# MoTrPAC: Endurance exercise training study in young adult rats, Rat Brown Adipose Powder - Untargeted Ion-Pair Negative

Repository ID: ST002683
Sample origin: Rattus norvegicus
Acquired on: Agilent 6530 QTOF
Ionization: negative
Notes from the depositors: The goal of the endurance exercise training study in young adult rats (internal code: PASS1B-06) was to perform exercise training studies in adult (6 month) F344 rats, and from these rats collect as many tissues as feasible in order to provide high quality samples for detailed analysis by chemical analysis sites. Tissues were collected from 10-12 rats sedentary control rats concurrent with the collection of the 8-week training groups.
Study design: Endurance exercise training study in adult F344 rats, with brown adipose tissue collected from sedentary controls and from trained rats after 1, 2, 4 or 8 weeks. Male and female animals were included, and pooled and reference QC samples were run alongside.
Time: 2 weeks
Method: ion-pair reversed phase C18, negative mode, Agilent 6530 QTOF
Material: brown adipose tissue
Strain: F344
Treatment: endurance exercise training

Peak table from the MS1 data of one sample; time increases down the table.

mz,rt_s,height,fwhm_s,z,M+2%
631.472,944,3.6e3,4,-,-
736.056,944,2.5e3,22,-,-
735.242,945,2.6e3,7,-,-
1122.996,945,2.6e3,20,1,-
621.334,946,1.2e4,6,1,16
543.341,946,1.1e4,7,1,8
414.226,946,9.7e3,5,1,-
411.252,946,9.4e3,5,1,-
565.288,946,4.8e3,6,-,-
540.366,946,4.0e3,8,1,-
650.264,946,3.4e3,6,-,-
384.312,946,2.8e3,6,-,-
852.611,947,6.0e3,4,1,-
664.383,947,4.6e3,7,-,-
805.440,947,2.9e3,5,1,-
409.265,947,2.6e3,7,-,-
706.312,947,2.6e3,7,1,-
1095.217,948,1.1e4,7,1,13
1180.194,948,9.0e3,7,1,15
1108.715,948,8.2e3,5,1,30
389.309,948,7.2e3,66,-,-
667.356,948,6.0e3,7,-,-
1193.692,948,5.1e3,6,1,33
267.233,949,1.0e4,6,-,-
268.237,949,3.7e3,5,-,-
974.384,950,8.2e3,6,1,20
1059.361,951,4.3e3,6,1,22
613.339,951,2.7e3,6,-,-
1144.337,951,2.5e3,6,1,-
59.015,952,1.2e4,22,-,-
602.349,952,1.1e4,5,1,-
610.373,952,6.4e3,7,-,-
569.358,952,5.0e3,6,1,-
596.357,952,3.2e3,7,-,-
911.764,953,1.2e4,8,-,-
1081.719,953,7.8e3,20,-,-
414.226,953,7.1e3,6,-,-
316.921,953,5.5e3,24,-,-
611.373,953,4.3e3,6,1,-
953.041,953,3.2e3,21,-,-
701.399,953,2.8e3,6,1,-
578.348,953,2.7e3,10,1,-
695.350,953,2.4e3,6,1,-
715.416,954,1.3e4,6,1,-
826.787,954,1.2e4,20,-,-
401.899,954,1.1e4,22,-,-
712.440,954,4.5e3,6,1,-
755.446,954,3.6e3,6,1,-
800.393,954,3.5e3,5,1,-
1038.018,954,2.8e3,21,-,-
970.348,954,2.3e3,5,-,-
680.414,954,2.3e3,7,-,-
1054.350,955,8.1e3,6,1,22
914.243,955,5.2e3,5,1,-
250.145,955,3.6e3,6,-,-
1084.197,955,3.6e3,5,-,-
1076.333,955,2.3e3,6,1,-
744.286,956,9.3e3,5,1,-
390.226,956,7.0e3,5,1,-
829.266,956,6.7e3,5,1,-
387.252,956,5.6e3,5,1,-
999.219,956,4.4e3,5,-,-
1169.175,956,3.0e3,4,-,-
491.322,956,2.6e3,10,-,-
205.083,956,2.5e3,6,-,-
821.451,956,2.3e3,5,-,-
905.198,957,1.1e4,4,1,-
990.176,957,8.4e3,4,-,-
970.671,957,7.2e3,4,-,-
486.381,957,6.8e3,6,1,-
1075.153,957,5.0e3,4,-,-
489.356,957,4.9e3,5,1,-
961.627,958,1.2e4,4,1,-
1173.628,958,8.7e3,5,1,-
543.306,958,6.7e3,5,-,-
1075.714,958,4.8e3,5,1,30
983.609,958,4.5e3,4,1,-
1068.584,958,2.9e3,4,-,-
500.263,959,6.1e3,8,1,-
828.612,959,5.3e3,5,1,15
647.293,959,3.3e3,6,1,-
544.295,959,3.1e3,4,-,-
644.318,959,3.1e3,6,1,-
437.268,960,9.9e3,7,1,-
415.308,960,8.0e3,5,-,-
143.992,960,5.0e3,18,-,-
835.549,960,4.4e3,6,-,-
1190.720,961,8.7e3,6,1,25
749.359,961,6.1e3,6,1,18
1187.744,961,4.9e3,5,1,38
746.384,961,4.8e3,6,1,-
558.332,961,4.3e3,9,1,49
834.532,961,3.8e3,12,-,-
848.549,961,2.8e3,15,-,-
752.333,962,4.0e3,11,1,-
523.328,962,2.6e3,4,1,-
355.265,963,9.9e3,5,1,-
863.576,965,1.2e4,6,1,16
615.459,965,6.7e3,5,1,-
506.326,965,5.4e3,6,1,-
425.189,965,4.2e3,8,1,-
1056.819,965,3.6e3,5,1,-
811.676,965,3.5e3,5,1,-
945.578,965,3.1e3,5,1,-
504.217,965,2.4e3,7,-,-
422.214,966,1.1e4,7,1,-
419.241,966,9.7e3,7,1,-
437.145,966,5.6e3,7,1,51
618.434,966,3.6e3,5,-,-
948.554,966,2.5e3,6,1,-
611.369,967,6.9e3,7,-,-
608.393,967,4.1e3,6,1,-
612.360,967,3.5e3,4,-,-
1180.194,969,9.9e3,16,1,16
130.944,969,4.4e3,54,-,-
559.472,970,3.6e3,6,1,-
528.475,970,2.7e3,5,-,-
1051.517,970,2.3e3,12,1,-
537.489,971,5.0e3,7,1,-
732.454,971,2.4e3,8,-,-
413.267,972,9.6e3,5,-,-
854.629,972,6.5e3,6,1,17
889.590,972,3.7e3,6,1,21
685.520,972,3.2e3,4,-,-
613.526,972,2.7e3,4,-,-
669.459,972,2.4e3,6,-,-
448.229,973,1.3e4,7,1,-
445.255,973,9.1e3,7,-,-
463.160,973,8.0e3,7,-,-
451.205,973,7.6e3,7,-,-
667.489,973,7.2e3,5,1,-
670.463,973,6.6e3,5,1,-
611.544,973,4.3e3,7,1,-
886.610,973,3.6e3,6,1,-
889.723,973,3.6e3,5,1,-
465.157,973,2.8e3,7,-,-
939.740,973,2.5e3,4,-,-
949.880,973,2.3e3,6,1,36
530.232,973,2.3e3,8,-,-
533.206,974,3.2e3,6,-,-
596.392,976,4.8e3,9,-,-
481.124,976,3.1e3,58,-,-
771.479,976,3.0e3,7,1,-
549.293,978,8.1e3,7,1,-
804.225,978,5.0e3,7,1,-
889.204,978,3.8e3,7,1,-
634.270,979,6.4e3,6,1,-
719.248,979,6.2e3,7,1,-
578.350,979,5.6e3,6,-,-
974.179,979,3.2e3,7,-,-
1059.158,979,2.8e3,6,-,-
316.921,980,5.7e3,83,-,-
373.297,980,4.0e3,5,-,-
569.356,981,4.5e3,8,1,-
736.056,981,2.8e3,27,-,-
418.300,981,2.3e3,5,-,-
391.291,984,2.5e3,6,-,-
821.034,984,2.4e3,52,-,-
445.368,985,6.3e3,5,1,-
494.307,985,5.2e3,27,-,-
492.319,985,4.3e3,11,-,-
708.327,985,3.5e3,6,1,-
1038.018,985,3.0e3,62,-,-
444.315,986,3.8e3,5,-,-
604.364,986,3.5e3,6,-,-
854.299,986,3.1e3,8,1,-
939.277,986,2.8e3,8,1,-
506.243,986,2.7e3,5,1,-
596.393,987,7.6e3,8,1,13
389.268,987,4.8e3,6,-,-
386.328,987,4.3e3,6,1,-
684.347,987,4.3e3,7,1,-
443.247,987,4.0e3,7,1,-
953.041,987,3.8e3,36,-,-
769.323,987,2.8e3,8,1,-
651.079,987,2.7e3,75,-,-
1166.696,988,8.8e3,51,-,-
392.242,988,4.3e3,4,-,-
467.287,988,3.3e3,8,-,-
399.320,988,2.5e3,10,-,-
1081.719,989,1.1e4,65,-,-
665.094,991,2.4e3,33,1,-
1122.996,992,3.0e3,50,-,-
996.742,993,1.2e4,66,-,-
357.280,993,4.7e3,8,-,-
354.226,993,3.9e3,4,-,-
351.251,993,3.0e3,5,-,-
445.370,996,4.0e3,6,1,-
494.328,996,2.8e3,15,-,-
571.373,997,4.7e3,7,1,-
852.543,997,4.5e3,30,1,-
748.486,997,3.0e3,10,1,-
459.332,998,3.8e3,7,1,-
848.563,998,3.5e3,16,-,-
767.561,999,3.3e3,13,-,-
295.264,1000,8.9e3,7,1,-
572.311,1000,3.3e3,8,1,33
844.591,1002,2.3e3,13,-,-
62.987,1003,3.1e3,12,-,-
417.323,1005,1.0e4,5,1,-
333.280,1010,1.0e4,6,1,-
544.281,1010,4.7e3,59,1,-
848.561,1010,3.0e3,5,-,-
1146.201,1010,2.5e3,6,1,-
636.337,1011,9.8e3,6,1,-
721.314,1011,6.4e3,6,1,-
806.291,1011,5.7e3,6,1,13
891.267,1011,4.0e3,6,1,-
284.267,1011,4.0e3,6,-,-
976.249,1011,3.7e3,6,1,-
1061.225,1011,3.3e3,6,1,-
767.554,1012,4.4e3,14,-,-
847.522,1013,6.4e3,24,-,-
369.300,1013,2.6e3,8,-,-
793.534,1014,3.0e3,23,-,-
662.352,1015,2.7e3,7,1,-
577.375,1016,8.2e3,6,1,-
613.384,1016,7.0e3,9,-,-
484.277,1016,3.7e3,9,1,-
610.408,1016,3.3e3,8,1,-
640.371,1017,1.1e4,7,1,12
763.543,1018,1.1e4,21,-,-
843.572,1019,5.4e3,22,1,-
463.289,1022,5.5e3,7,-,-
462.201,1022,2.5e3,10,-,-
447.271,1023,1.1e4,8,1,-
945.488,1023,1.1e4,6,1,-
465.175,1023,7.9e3,7,-,-
1030.466,1023,4.6e3,7,1,-
895.771,1023,4.5e3,6,1,-
359.296,1023,3.4e3,7,-,-
467.172,1023,3.4e3,8,1,-
532.248,1023,3.4e3,6,-,-
1115.445,1023,2.8e3,7,-,-
671.521,1024,9.8e3,6,1,-
613.559,1024,6.5e3,8,-,-
453.220,1024,6.2e3,9,1,-
674.495,1024,6.1e3,6,1,-
1029.874,1024,4.4e3,9,1,36
983.817,1024,3.2e3,8,1,-
529.274,1024,2.6e3,6,-,-
1011.858,1026,3.5e3,13,1,59
614.563,1027,2.3e3,9,-,-
615.535,1029,4.1e3,6,1,-
572.312,1029,4.1e3,9,1,-
593.552,1029,3.2e3,6,1,-
394.258,1030,1.0e4,6,1,-
793.571,1030,3.9e3,9,-,-
391.284,1031,1.1e4,5,1,-
977.911,1031,6.1e3,6,1,46
668.404,1031,4.7e3,7,1,-
605.407,1031,3.7e3,8,1,-
833.563,1032,2.3e3,8,-,-
847.520,1033,6.6e3,11,-,-
793.533,1033,3.4e3,6,-,-
793.585,1036,4.3e3,5,-,-
945.488,1037,1.2e4,6,1,-
409.312,1037,8.3e3,6,1,-
1030.466,1037,4.6e3,7,1,21
1115.444,1037,3.0e3,7,1,-
861.624,1037,2.8e3,17,-,-
446.331,1038,5.1e3,6,1,-
463.289,1039,1.1e4,7,1,9
684.397,1039,6.6e3,6,1,-
621.401,1039,5.0e3,6,-,-
477.305,1040,2.7e3,8,-,-
472.346,1042,9.8e3,7,1,-
794.564,1044,2.3e3,8,-,-
297.280,1045,8.5e3,6,1,-
820.632,1047,2.4e3,23,-,-
